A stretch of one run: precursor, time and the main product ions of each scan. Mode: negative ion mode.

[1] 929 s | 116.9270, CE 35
strong (>30%): 116.9269
medium (5-30%): 60.9916 72.9682 73.0279 99.9242
weak (<5%): 56.9088 59.0124 74.9922 89.8892 100.9239 105.9615

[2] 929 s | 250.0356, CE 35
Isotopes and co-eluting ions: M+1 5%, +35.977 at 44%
strong (>30%): 166.0527
medium (5-30%): 214.9256
weak (<5%): 79.9559 166.0318

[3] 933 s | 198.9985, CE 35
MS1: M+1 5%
strong (>30%): 128.9953
medium (5-30%): 58.9923 68.9942 78.9574 146.9859 154.9581 176.9406
weak (<5%): 128.9577 130.9908 180.9553

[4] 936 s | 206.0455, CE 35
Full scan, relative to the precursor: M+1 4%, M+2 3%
strong (>30%): 166.0527
medium (5-30%): 74.9922 79.9558
weak (<5%): 56.9943 140.9642 166.0318 188.9384

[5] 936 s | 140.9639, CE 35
strong (>30%): 74.9922
medium (5-30%): 75.9930
weak (<5%): 56.9944 60.9916 116.0226 140.9641

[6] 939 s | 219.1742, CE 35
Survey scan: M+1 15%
strong (>30%): 219.1742
weak (<5%): 78.9575

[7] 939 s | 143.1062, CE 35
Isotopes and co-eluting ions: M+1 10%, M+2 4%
strong (>30%): 99.9242 143.1060
medium (5-30%): 76.9897 78.9986 99.0436
weak (<5%): 78.9425

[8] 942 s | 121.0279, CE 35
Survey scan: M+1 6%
strong (>30%): 94.9915 121.0279
medium (5-30%): 93.0331
weak (<5%): 80.0981 80.9622 80.9982 88.1070 94.0283 108.0196

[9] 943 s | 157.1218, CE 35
strong (>30%): 90.9698 157.1218
medium (5-30%): 78.9574 113.0590
weak (<5%): 74.9920

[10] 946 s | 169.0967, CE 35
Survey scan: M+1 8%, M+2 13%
strong (>30%): 169.0967
medium (5-30%): 71.0124 72.0823 93.8876 102.9668 111.0659 125.0959 150.9369

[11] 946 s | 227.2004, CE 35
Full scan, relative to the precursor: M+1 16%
strong (>30%): 227.2004
medium (5-30%): 226.8936 227.1651
weak (<5%): 226.8361

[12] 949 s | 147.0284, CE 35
strong (>30%): 68.9743 87.0070 101.0022 120.0766 147.0281

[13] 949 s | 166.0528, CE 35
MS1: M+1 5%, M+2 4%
strong (>30%): 79.9558 166.0528
medium (5-30%): 68.9942
weak (<5%): 60.9916 80.9637 122.9659 140.9764

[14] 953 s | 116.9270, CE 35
strong (>30%): 116.9269
medium (5-30%): 60.9916 72.9682 73.0279 99.9241
weak (<5%): 63.0124 68.0788 74.9923 83.9312 90.9699 99.0071

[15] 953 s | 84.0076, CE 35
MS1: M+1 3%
strong (>30%): 67.5774 75.4401 80.2065

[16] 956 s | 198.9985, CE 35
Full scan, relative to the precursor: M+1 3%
strong (>30%): 128.9953
medium (5-30%): 58.9924 68.9942 78.9575 146.9855 154.9582
weak (<5%): 172.9756 176.9407 180.9548

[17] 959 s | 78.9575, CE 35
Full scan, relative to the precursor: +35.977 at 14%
strong (>30%): 78.9575
weak (<5%): 55.1907 60.1684 60.9919 64.6798 72.2189

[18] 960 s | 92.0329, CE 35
strong (>30%): 92.0328
medium (5-30%): 59.2087 73.0101 87.9078

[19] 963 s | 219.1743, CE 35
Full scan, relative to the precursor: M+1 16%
strong (>30%): 219.1743
weak (<5%): 219.0785 219.1007 219.2592

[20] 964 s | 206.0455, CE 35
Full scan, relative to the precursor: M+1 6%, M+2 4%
strong (>30%): 166.0528
medium (5-30%): 74.9923 79.9558 188.9380
weak (<5%): 56.9943 140.9639

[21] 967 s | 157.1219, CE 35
strong (>30%): 90.9698 157.1219
medium (5-30%): 74.9922 78.9575
weak (<5%): 90.9463 113.0593

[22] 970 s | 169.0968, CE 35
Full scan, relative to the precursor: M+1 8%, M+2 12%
strong (>30%): 169.0970
medium (5-30%): 71.0123 105.0734 125.0958 150.9368

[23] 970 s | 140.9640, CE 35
strong (>30%): 74.9922
medium (5-30%): 75.9930
weak (<5%): 56.9944 60.9914 122.9664 140.9637

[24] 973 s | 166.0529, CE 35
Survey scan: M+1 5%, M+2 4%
strong (>30%): 79.9558 166.0528
medium (5-30%): 68.9942
weak (<5%): 60.9917 79.9355 80.9636 122.9659 140.9764

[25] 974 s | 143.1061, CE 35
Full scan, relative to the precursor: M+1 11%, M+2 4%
strong (>30%): 76.9899 99.9241 143.1060
medium (5-30%): 78.9985 97.0644 99.0435 99.0800
weak (<5%): 69.8967

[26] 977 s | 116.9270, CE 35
strong (>30%): 116.9269
medium (5-30%): 60.9916 72.9680 73.0279 99.9241
weak (<5%): 59.0122 71.0486 74.9922 99.0072 112.9528

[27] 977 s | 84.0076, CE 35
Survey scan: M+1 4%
strong (>30%): 56.7491 66.2544 73.6929

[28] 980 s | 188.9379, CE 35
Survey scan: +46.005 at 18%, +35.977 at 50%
strong (>30%): 56.9944 188.9378
medium (5-30%): 59.9839 114.9635 148.9595
weak (<5%): 162.9585 181.8779

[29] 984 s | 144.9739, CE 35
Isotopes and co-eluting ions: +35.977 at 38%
strong (>30%): 56.9943
medium (5-30%): 53.0176 60.9914 83.0485 99.0794 100.9838 101.0591
weak (<5%): 119.1148 127.8963

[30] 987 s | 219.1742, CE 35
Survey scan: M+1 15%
strong (>30%): 219.1742
weak (<5%): 78.9574

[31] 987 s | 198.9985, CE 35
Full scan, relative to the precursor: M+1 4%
strong (>30%): 128.9952
medium (5-30%): 58.9923 68.9942 78.9575 146.9861 154.9577 176.9410
weak (<5%): 130.9916 172.9756

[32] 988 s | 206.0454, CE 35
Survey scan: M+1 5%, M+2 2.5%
strong (>30%): 166.0528
medium (5-30%): 74.9923 79.9558 188.9386
weak (<5%): 56.9943 140.9642 162.9590 166.0741

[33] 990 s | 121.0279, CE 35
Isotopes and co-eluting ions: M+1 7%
strong (>30%): 94.9914 121.0279
medium (5-30%): 93.0329
weak (<5%): 72.9688 76.0339 79.9557 108.0197

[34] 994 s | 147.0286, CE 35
strong (>30%): 61.9870 87.0072 127.9407 147.0282

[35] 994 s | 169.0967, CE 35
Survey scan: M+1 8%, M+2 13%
strong (>30%): 169.0966
medium (5-30%): 71.0125 125.0956 142.1224

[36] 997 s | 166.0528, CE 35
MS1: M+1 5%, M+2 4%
strong (>30%): 79.9557 166.0528
medium (5-30%): 68.9942
weak (<5%): 60.9917 80.9637 122.9659 140.9766

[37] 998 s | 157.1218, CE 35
strong (>30%): 90.9698 157.1219
medium (5-30%): 74.9922 78.9576 113.0594
weak (<5%): 113.0954 133.0170

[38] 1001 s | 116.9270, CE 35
strong (>30%): 116.9269
medium (5-30%): 60.9916 72.9683 73.0279 99.9242
weak (<5%): 59.0123 65.9296 74.9923 90.9698 99.0076

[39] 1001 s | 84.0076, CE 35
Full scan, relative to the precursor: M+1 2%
strong (>30%): 51.8639 55.5764 60.4620 73.5721 76.9653 79.3365

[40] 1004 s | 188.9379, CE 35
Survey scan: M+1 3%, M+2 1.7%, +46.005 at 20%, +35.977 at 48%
strong (>30%): 56.9943 188.9377
medium (5-30%): 59.9838 114.9641 148.9610
weak (<5%): 56.8996 69.0838 74.9923 99.0418 102.0548

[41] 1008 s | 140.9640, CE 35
strong (>30%): 74.9922
medium (5-30%): 75.9931
weak (<5%): 56.9944 60.9919

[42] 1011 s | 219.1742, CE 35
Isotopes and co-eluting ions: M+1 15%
strong (>30%): 219.1742
weak (<5%): 78.9575 94.9913

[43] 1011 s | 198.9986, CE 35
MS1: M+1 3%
strong (>30%): 128.9952
medium (5-30%): 58.9924 68.9942 78.9576 146.9859 154.9584 176.9406
weak (<5%): 129.0351 155.1061

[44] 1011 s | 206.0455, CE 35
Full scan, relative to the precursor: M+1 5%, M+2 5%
strong (>30%): 166.0527
medium (5-30%): 79.9556 188.9381
weak (<5%): 56.9942 74.9922 140.9635 162.9595

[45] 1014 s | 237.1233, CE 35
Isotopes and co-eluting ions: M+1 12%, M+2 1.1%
strong (>30%): 237.1233
medium (5-30%): 166.0526 193.1332
weak (<5%): 77.9839 78.9573 177.0558 218.9225

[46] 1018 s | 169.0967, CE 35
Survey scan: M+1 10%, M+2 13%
strong (>30%): 169.0967
medium (5-30%): 71.0124 94.9912 104.9604 108.0414 125.0955 142.1224

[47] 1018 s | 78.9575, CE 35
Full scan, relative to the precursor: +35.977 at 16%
strong (>30%): 78.9575
weak (<5%): 56.5712 73.8156 74.9930 75.4989

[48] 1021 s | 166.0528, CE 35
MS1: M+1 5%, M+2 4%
strong (>30%): 79.9558 166.0528
medium (5-30%): 68.9942 122.9658
weak (<5%): 60.9916 80.9636 140.9765

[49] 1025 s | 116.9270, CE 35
strong (>30%): 116.9269
medium (5-30%): 60.9916 72.9682 73.0279 99.9242
weak (<5%): 59.0123 74.9922 93.8925 113.8521

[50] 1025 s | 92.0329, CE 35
strong (>30%): 92.0329
medium (5-30%): 54.9179 62.0520 70.0237 73.0101

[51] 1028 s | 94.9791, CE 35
strong (>30%): 76.9685 94.9791
weak (<5%): 58.9705

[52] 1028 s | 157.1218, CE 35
strong (>30%): 90.9698 157.1219
medium (5-30%): 74.9923 78.9574
weak (<5%): 113.0593 133.0166

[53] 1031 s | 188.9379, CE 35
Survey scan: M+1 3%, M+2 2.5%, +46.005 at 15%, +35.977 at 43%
strong (>30%): 56.9943 188.9380
medium (5-30%): 59.9838 114.9636 148.9605 162.9592
weak (<5%): 99.0410 146.9452

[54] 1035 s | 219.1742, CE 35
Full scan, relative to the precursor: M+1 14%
strong (>30%): 219.1742
weak (<5%): 219.0899 219.2105 219.2496 219.2715

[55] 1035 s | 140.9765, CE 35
strong (>30%): 74.9922
medium (5-30%): 56.9944
weak (<5%): 60.9915 75.9930 96.9868 122.9659

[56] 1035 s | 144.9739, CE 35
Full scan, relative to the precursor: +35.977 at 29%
strong (>30%): 56.9943
medium (5-30%): 60.9915 83.0487 100.9841 101.0590
weak (<5%): 50.0631 74.9625 99.0414 100.9238

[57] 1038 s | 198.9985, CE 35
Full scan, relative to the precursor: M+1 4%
strong (>30%): 128.9952
medium (5-30%): 58.9923 68.9942 78.9574 146.9859 154.9586 176.9397
weak (<5%): 180.9548

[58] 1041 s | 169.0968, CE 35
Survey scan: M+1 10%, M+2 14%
strong (>30%): 169.0967
medium (5-30%): 71.0122 94.9915 118.0091 125.0950 128.9165 137.1614 142.1224
weak (<5%): 63.0870

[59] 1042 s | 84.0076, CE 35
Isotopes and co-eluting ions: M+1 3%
strong (>30%): 50.8034 67.3193 75.3578 81.4758

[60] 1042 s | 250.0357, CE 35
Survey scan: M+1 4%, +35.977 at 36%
strong (>30%): 166.0527
weak (<5%): 79.9558 214.9262 240.1241 240.2007

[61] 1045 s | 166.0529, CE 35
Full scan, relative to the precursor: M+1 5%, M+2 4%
strong (>30%): 79.9558 166.0528
medium (5-30%): 68.9942 122.9659 140.9765
weak (<5%): 56.9943 60.9916 80.9636

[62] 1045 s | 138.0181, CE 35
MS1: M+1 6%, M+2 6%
strong (>30%): 94.9913 138.0179
medium (5-30%): 56.9943 78.9575 79.9557 108.0202 111.9359 120.9709

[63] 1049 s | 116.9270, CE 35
strong (>30%): 116.9269
medium (5-30%): 60.9916 72.9681 73.0279 99.9241
weak (<5%): 59.0121

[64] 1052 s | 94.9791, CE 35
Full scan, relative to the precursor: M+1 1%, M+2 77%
strong (>30%): 76.9684 94.9790
weak (<5%): 58.9704

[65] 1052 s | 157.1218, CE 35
strong (>30%): 90.9698 157.1219
weak (<5%): 74.9921 78.9573 113.0593 133.0168

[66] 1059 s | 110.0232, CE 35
strong (>30%): 55.6832 58.2596 59.5317 71.7121 83.0483 91.2417

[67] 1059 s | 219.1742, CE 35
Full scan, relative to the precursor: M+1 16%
strong (>30%): 219.1743
weak (<5%): 219.0937 219.2674

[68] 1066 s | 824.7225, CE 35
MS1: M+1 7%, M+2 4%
strong (>30%): 612.7952
medium (5-30%): 68.0908 119.8534 166.0527 188.9370 191.8705 400.8662 446.3541 452.0550 506.8303 718.7572

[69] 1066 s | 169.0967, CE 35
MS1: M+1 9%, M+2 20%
strong (>30%): 169.0972
medium (5-30%): 56.9944 59.9465 60.9918 122.9662 124.9702 125.0956 139.0727 140.9763 142.1225 142.9804

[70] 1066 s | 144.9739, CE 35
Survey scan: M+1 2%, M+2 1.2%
strong (>30%): 56.9943
medium (5-30%): 60.9916 100.9840
weak (<5%): 99.0412

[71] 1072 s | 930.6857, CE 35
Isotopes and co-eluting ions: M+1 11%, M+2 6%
strong (>30%): 188.9375 251.2488 587.2816 612.7923 648.7051 718.7541 781.6004
medium (5-30%): 86.9051 132.1592

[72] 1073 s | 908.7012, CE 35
strong (>30%): 166.0525 330.4050 341.0817 383.9587 718.7526

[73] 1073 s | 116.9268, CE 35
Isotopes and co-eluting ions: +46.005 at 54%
strong (>30%): 73.0280 116.9268
medium (5-30%): 60.9915 71.0488 72.9681 99.0074 99.9243
weak (<5%): 62.8931

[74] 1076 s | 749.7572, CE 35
strong (>30%): 67.9983 97.0940 120.8993 186.1174 490.6761 492.3299

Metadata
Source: Mus musculus
Acquired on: Thermo Q Exactive Orbitrap
Study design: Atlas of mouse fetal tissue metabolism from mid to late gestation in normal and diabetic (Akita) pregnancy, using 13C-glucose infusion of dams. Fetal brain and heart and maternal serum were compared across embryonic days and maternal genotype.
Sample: time: embryonic day 10; health: diabetic pregnancy (hyperglycemic); material: fetal heart; treatment: 13C-glucose infusion of dam for 3 hours; genotype: Akita diabetic dam
Study: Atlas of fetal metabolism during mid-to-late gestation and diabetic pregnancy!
